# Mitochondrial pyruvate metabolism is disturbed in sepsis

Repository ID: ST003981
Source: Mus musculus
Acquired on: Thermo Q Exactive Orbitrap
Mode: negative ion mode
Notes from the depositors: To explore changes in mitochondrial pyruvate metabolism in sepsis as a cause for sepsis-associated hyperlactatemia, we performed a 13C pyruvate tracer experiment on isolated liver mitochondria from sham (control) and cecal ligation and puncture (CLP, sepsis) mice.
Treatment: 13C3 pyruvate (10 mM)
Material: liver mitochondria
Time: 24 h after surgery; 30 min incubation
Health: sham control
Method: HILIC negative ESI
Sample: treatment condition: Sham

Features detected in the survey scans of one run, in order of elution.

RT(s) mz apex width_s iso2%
1483 511.338 3.2e6 36 -
1483 320.161 1.1e6 18 -
1483 345.209 9.1e5 21 -
1483 330.190 7.3e5 44 -
1484 167.071 6.7e5 25 -
1484 344.205 5.3e6 22 -
1484 270.206 1.3e6 29 -
1484 306.180 6.4e5 15 -
1485 242.175 6.9e6 22 -
1485 240.123 3.7e6 24 -
1485 184.134 3.2e6 17 -
1485 226.139 7.1e5 8 -
1485 370.185 1.4e6 21 -
1485 328.174 9.3e5 121 -
1485 156.106 5.0e5 5 -
1486 227.128 1.1e7 15 -
1486 343.258 3.8e6 17 -
1486 283.238 1.2e6 20 -
1486 345.273 5.8e5 40 -
1486 166.123 5.4e5 14 -
1487 267.206 6.6e5 21 -
1487 327.227 1.5e6 21 -
1487 267.178 1.4e6 45 -
1488 266.139 1.9e6 30 -
1488 228.131 1.4e6 15 -
1488 289.164 8.9e5 24 -
1489 213.149 9.2e5 18 -
1489 340.138 7.9e5 14 -
1489 225.160 5.4e5 23 -
1490 324.143 9.0e5 13 -
1490 315.227 6.4e5 23 -
1490 302.195 2.2e6 56 -
1490 340.174 7.6e5 59 -
1490 285.253 6.2e5 34 -
1491 243.170 4.0e6 16 -
1491 255.207 5.9e5 20 -
1492 209.118 7.0e5 33 -
1492 411.121 5.9e5 13 -
1493 399.321 1.3e7 33 -
1493 138.092 7.0e5 16 -
1494 238.108 3.4e6 14 -
1494 312.180 3.8e6 72 -
1495 296.149 1.3e6 28 -
1495 220.097 6.1e5 21 -
1496 556.360 4.8e5 16 -
1497 228.159 1.3e7 31 -
1497 339.299 4.1e6 32 -
1497 375.276 1.1e6 18 -
1497 341.206 6.4e5 54 -
1497 306.133 6.0e5 11 -
1498 329.206 9.8e5 20 -
1499 282.198 6.1e5 16 -
1501 268.154 4.2e6 28 -
1501 509.359 1.6e6 18 -
1501 347.231 1.6e6 16 -
1502 281.194 7.6e6 24 -
1502 321.180 6.0e5 14 -
1502 254.175 4.4e6 21 -
1502 128.072 7.4e5 28 -
1503 277.191 4.9e5 13 -
1504 211.153 2.2e6 44 -
1504 143.107 6.0e6 18 -
1504 413.264 6.4e5 22 -
1505 354.190 2.9e6 13 -
1505 153.092 6.0e5 36 -
1506 225.149 5.0e5 21 -
1506 144.111 4.9e5 21 -
1507 253.167 5.4e5 16 -
1507 522.354 5.0e5 17 -
1508 255.178 7.2e5 20 -
1508 252.196 1.5e6 35 -
1508 99.009 9.7e5 134 -
1509 252.159 1.8e6 74 -
1509 94.980 7.6e5 39 -
1509 355.193 5.8e5 14 -
1510 352.156 6.4e5 147 -
1510 187.133 5.0e5 14 -
1512 209.105 1.3e6 16 -
1513 222.113 1.5e6 24 -
1513 284.185 2.6e6 36 -
1513 303.227 1.1e6 16 -
1513 348.192 7.7e5 11 -
1514 295.201 4.7e6 21 -
1514 372.201 5.7e5 53 -
1514 239.176 5.2e5 17 -
1515 367.294 8.1e5 28 -
1515 357.237 1.8e6 28 -
1516 296.185 8.8e6 38 -
1516 280.154 9.5e5 78 -
1516 241.191 8.9e5 18 -
1517 284.149 2.3e6 13 -
1517 539.369 1.3e6 16 -
1517 351.263 5.6e5 28 -
1517 355.258 1.4e6 25 -
1517 625.442 7.6e5 10 -
1518 172.957 4.9e5 53 -
1519 303.191 2.6e6 22 -
1519 301.211 9.3e5 21 -
1521 312.126 1.4e6 11 -
1521 207.150 8.5e5 20 -
1522 553.385 1.4e6 10 -
1522 484.338 4.9e5 18 -
1523 98.061 4.0e6 39 -
1523 481.327 1.1e6 11 -
1523 467.312 1.0e6 13 -
1523 154.124 9.9e5 14 -
1523 498.354 7.8e5 13 -
1523 355.294 5.2e5 40 -
1524 255.170 5.4e5 47 -
1525 257.186 3.3e6 19 -
1525 253.143 2.1e6 13 -
1525 171.150 1.7e6 17 -
1525 272.149 6.7e5 14 -
1525 236.201 6.4e5 13 -
1525 184.170 1.5e6 14 -
1526 425.337 6.7e6 18 -
1526 413.300 9.3e5 18 -
1526 264.243 5.5e5 28 -
1526 523.375 1.1e6 14 -
1526 209.154 6.5e5 13 -
1526 171.122 6.1e5 19 -
1526 580.469 5.1e5 12 -
1526 344.169 4.7e5 25 -
1527 525.390 1.8e6 9 -
1528 258.189 4.7e5 20 -
1529 343.258 4.9e6 24 -
1529 283.238 1.9e6 48 -
1530 317.206 1.5e6 20 -
1530 344.242 1.0e7 24 -
1530 325.211 1.0e6 38 -
1530 213.149 8.3e5 18 -
1530 342.190 8.1e5 45 -
1531 284.222 1.0e7 24 -
1531 142.123 5.5e6 25 -
1531 198.149 2.7e6 28 -
1531 233.117 2.0e6 17 -
1531 260.164 5.9e5 20 -
1532 511.375 1.1e6 19 -
1533 350.231 8.5e5 13 -
1533 397.305 1.1e6 64 -
1534 320.198 8.2e5 23 -
1536 337.284 2.2e6 41 -
1536 339.226 1.7e6 36 -
1537 514.284 4.7e6 12 4
1537 342.299 6.9e6 17 -
1541 226.180 1.4e6 40 -
1541 282.170 3.0e6 59 -
1541 227.128 1.8e6 13 -
1542 328.283 4.4e6 20 -
1542 201.149 1.2e6 13 -
1544 338.195 8.2e5 31 -
1544 363.226 8.0e5 14 -
1544 196.170 6.1e5 20 -
1544 379.222 5.5e5 17 -
1545 214.144 2.3e6 43 -
1545 286.201 1.7e6 28 -
1545 337.211 8.7e5 14 -
1545 183.139 1.4e6 34 -
1546 327.227 1.8e6 40 -
1546 193.123 5.6e5 27 -
1547 242.175 1.3e7 13 2
1547 196.134 2.4e6 30 -
1547 243.159 1.0e6 11 -
1547 100.077 1.0e6 73 -
1547 318.226 8.8e5 62 -
1547 381.237 5.9e5 107 -
1548 324.180 7.2e5 70 -
1548 357.310 6.3e5 46 -
1549 321.253 5.1e5 17 -
1550 264.196 2.3e6 52 -
1550 359.253 1.3e6 39 -
1550 309.100 8.5e5 10 -
1550 102.056 2.1e6 21 -
1550 262.144 5.5e5 16 -
1551 310.201 8.1e6 16 -
1551 308.185 1.3e6 30 -
1551 239.128 5.7e5 16 -
1551 220.133 5.4e5 23 -
1551 368.206 5.1e5 44 -
1552 298.273 1.1e6 29 -
1552 223.133 7.9e5 23 -
1552 383.289 6.2e5 35 -
1552 325.200 5.6e5 17 -
1552 335.209 4.9e5 16 -
1553 445.185 6.3e5 14 -
1555 241.056 1.9e6 14 -
1555 329.242 1.8e6 20 -
1555 176.909 8.7e5 86 -
1555 224.027 8.1e5 14 -
1555 162.893 6.4e5 101 -
1555 291.170 6.3e5 16 -
1555 223.028 5.7e6 15 11
1556 240.058 2.9e6 16 -
1556 186.149 1.8e6 32 -
1556 192.139 9.1e5 37 -
1556 411.321 7.1e5 63 -
1557 170.910 5.1e5 56 -
1558 240.062 1.1e6 14 -
1560 316.211 1.1e6 25 -
1560 267.206 8.0e5 41 -
1560 484.374 4.7e5 16 -
1561 292.190 1.6e6 14 -
1561 173.909 5.9e5 83 -
1561 327.263 4.8e5 20 -
1562 334.248 3.2e6 16 -
1563 314.232 8.9e5 48 -
1563 174.908 6.0e5 93 -
1564 207.138 7.9e5 13 -
1564 322.200 7.2e5 69 -
1565 237.136 4.9e5 29 -
1566 187.133 8.1e5 14 -
1567 283.102 2.2e6 125 -
1568 354.226 7.4e6 20 -
1568 385.305 3.5e6 33 -
1568 313.164 4.7e5 13 -
1569 211.133 7.8e6 16 -
1569 368.315 6.2e5 17 -
1569 167.144 5.2e5 16 -
1571 239.066 1.2e6 12 -
1571 395.253 1.1e6 15 -
1572 365.242 1.9e6 24 -
1572 212.137 1.0e6 16 -
1573 326.195 2.0e6 142 -
1573 279.206 1.4e6 26 -
1574 383.253 4.9e6 20 -
1574 323.232 2.8e6 25 -
1574 236.104 1.1e6 13 -
1574 221.154 8.5e5 12 -
1575 155.108 1.6e6 24 -
1575 296.131 5.1e5 17 -
1575 293.174 1.3e7 14 -
1575 140.108 2.1e6 22 -
1575 194.154 7.2e5 24 -
1575 335.232 5.8e5 52 -
1576 224.128 3.3e6 26 -
1576 264.159 6.2e5 58 -
1576 351.226 5.4e5 44 -
1576 324.235 6.1e5 21 -
1577 416.020 1.4e6 16 -
1577 384.256 1.0e6 20 -
1577 547.327 5.9e5 17 -
1578 326.232 7.8e6 21 -
1580 309.169 1.3e6 13 -
1580 315.190 6.8e5 24 -
1582 250.144 1.1e6 49 -
1582 363.226 1.0e6 27 -
1582 251.175 5.0e5 21 -
1583 183.186 1.6e6 13 -
1583 250.180 1.0e6 43 -
1584 236.128 3.8e6 21 -
1584 297.217 2.0e6 43 -
1584 227.176 1.6e6 16 -
1584 336.216 7.5e5 118 -
1584 239.128 3.6e6 9 -
1584 254.211 5.9e5 18 -
1584 498.288 4.8e5 13 -
1585 239.164 5.6e5 24 -
1586 325.248 5.1e5 52 -
1586 195.138 9.5e5 13 -
1586 240.131 5.6e5 13 -
1588 236.165 8.9e5 56 -
1588 167.107 6.0e5 18 -
1588 240.196 5.8e5 25 -
1588 371.253 6.4e6 17 -
1588 343.258 5.9e6 26 -
1588 413.337 1.1e6 38 -
1588 368.151 1.0e6 39 -
1588 453.368 6.6e5 20 -
1588 370.167 5.1e5 13 -
1588 319.214 4.9e5 25 -
1588 334.200 4.6e5 109 -
1589 113.022 2.8e6 41 -
1589 306.169 2.0e6 17 -
1589 216.160 1.5e6 14 -
1589 311.232 1.5e6 29 -
1589 99.009 9.6e5 208 -
1589 388.316 6.5e5 8 -
1590 100.933 1.3e7 152 -
1590 181.009 1.3e6 21 -
1590 99.006 8.5e5 27 -
1590 299.232 1.7e6 22 -
1590 308.146 1.5e6 32 -
1590 407.253 6.4e5 12 -
1591 439.353 9.3e5 45 -
1591 234.149 7.9e5 31 -
1591 269.186 5.5e6 15 -
1591 427.280 4.3e6 16 -
1591 509.359 2.4e6 19 -
1591 370.221 1.2e6 34 -
1591 341.214 1.1e6 67 -
1591 238.180 8.8e5 34 -
1591 379.331 6.9e5 12 -
1591 313.248 6.1e5 28 -
1591 259.180 5.3e5 19 -
1591 496.338 4.6e5 16 -
1592 116.928 9.5e6 52 -
1592 199.145 7.1e6 15 -
1592 169.048 2.4e6 32 -
1592 263.011 2.1e6 14 -
1592 329.206 9.8e5 16 -
1592 253.167 7.6e5 15 -
1592 238.217 5.8e5 13 -
1592 321.253 5.3e5 22 -
1592 223.019 9.5e6 21 -
1592 305.021 4.9e6 11 -
1592 318.182 3.6e6 20 -
1592 345.013 9.5e5 13 -
1592 277.027 6.2e5 15 -
1593 127.001 5.1e6 33 -
1593 328.211 4.6e6 24 -
1593 209.004 1.0e6 19 -
1593 316.166 5.5e5 18 -
1594 251.050 7.1e5 17 -
1594 143.021 7.0e5 25 -
1594 241.191 6.3e5 20 -
1594 141.014 5.3e5 26 -
1594 325.200 9.6e5 17 -
1595 387.024 1.2e6 11 -
1595 380.253 8.3e5 16 -
1595 224.023 7.2e5 17 -
1595 636.458 7.0e5 10 -
1595 329.214 6.8e5 29 -
1595 291.006 6.7e5 12 -
1595 350.270 6.3e5 14 -
1595 697.537 2.6e6 12 10
1595 185.043 6.8e5 57 -
1595 435.246 5.7e5 13 -
1596 353.242 1.5e7 14 -
1596 276.159 7.9e6 13 -
1596 320.179 1.1e6 19 -
1596 169.012 7.0e5 31 -
1596 702.516 7.7e5 12 -
1596 631.480 5.8e5 10 -
1598 575.417 1.4e6 19 -
1598 227.164 1.3e6 15 -
1598 629.464 1.1e6 13 -
1598 373.232 7.4e5 37 -
1598 319.185 7.0e5 18 -
1599 320.221 9.4e5 37 -
1599 349.266 5.7e6 15 -
1599 355.258 4.0e6 46 -
1599 316.247 1.5e6 17 -
1599 256.227 7.2e5 19 -
1600 208.134 2.8e6 36 -
1600 328.222 1.1e6 15 -
1600 595.505 4.9e5 12 -
1600 306.206 5.4e6 13 -
1600 266.211 4.8e6 19 -
1600 480.216 5.5e5 15 -
1600 630.467 5.1e5 10 -
1601 282.198 6.2e5 21 -
1601 384.240 5.9e5 14 -
1602 398.253 6.9e5 45 -
1602 347.231 5.4e5 49 -
1602 394.292 5.3e5 17 -
1602 300.216 2.5e6 22 -
1602 222.149 1.8e6 26 -
1602 373.269 1.2e6 24 -
1602 267.215 7.7e5 20 -
1602 356.242 7.2e5 30 -
1603 256.191 2.3e6 17 -
1603 128.108 2.2e6 25 -
1603 576.421 5.0e5 18 -
1603 259.136 7.4e5 17 -
1604 317.198 1.5e6 18 -
1604 380.242 5.3e5 22 -
1605 212.165 1.2e7 20 -
1605 313.292 2.4e6 20 -
1605 200.165 1.8e6 24 -
1605 334.177 7.0e5 21 -
1605 498.288 5.0e5 21 -
1606 342.299 4.1e6 18 -
1606 356.205 2.3e6 18 -
1606 299.204 1.1e6 41 -
1606 409.269 1.0e6 17 -
1607 312.289 1.2e7 19 -
1607 342.245 3.9e6 18 -
1607 213.168 1.6e6 19 -
1607 319.195 4.7e5 17 -
1607 358.221 2.5e6 39 -
1607 327.235 1.5e6 25 -
1607 302.187 6.6e5 21 -
1609 260.185 9.0e5 22 -
1609 423.321 6.2e5 22 -
1610 281.222 1.2e7 20 -
1610 326.231 7.8e6 25 -
1610 224.165 7.0e6 15 -
1610 115.076 1.4e6 18 -
1610 257.186 4.8e5 25 -
1611 324.216 1.3e6 49 -
1611 271.201 4.8e5 18 -
1611 467.300 1.2e7 13 4
1611 489.282 9.3e5 11 -
1612 407.278 4.8e6 13 -
1612 295.237 1.4e6 40 -
1612 357.273 1.2e6 21 -
1613 116.928 8.5e6 258 -
1613 174.113 7.4e5 145 -
1613 157.123 1.1e7 17 -
1613 275.185 1.4e6 22 -
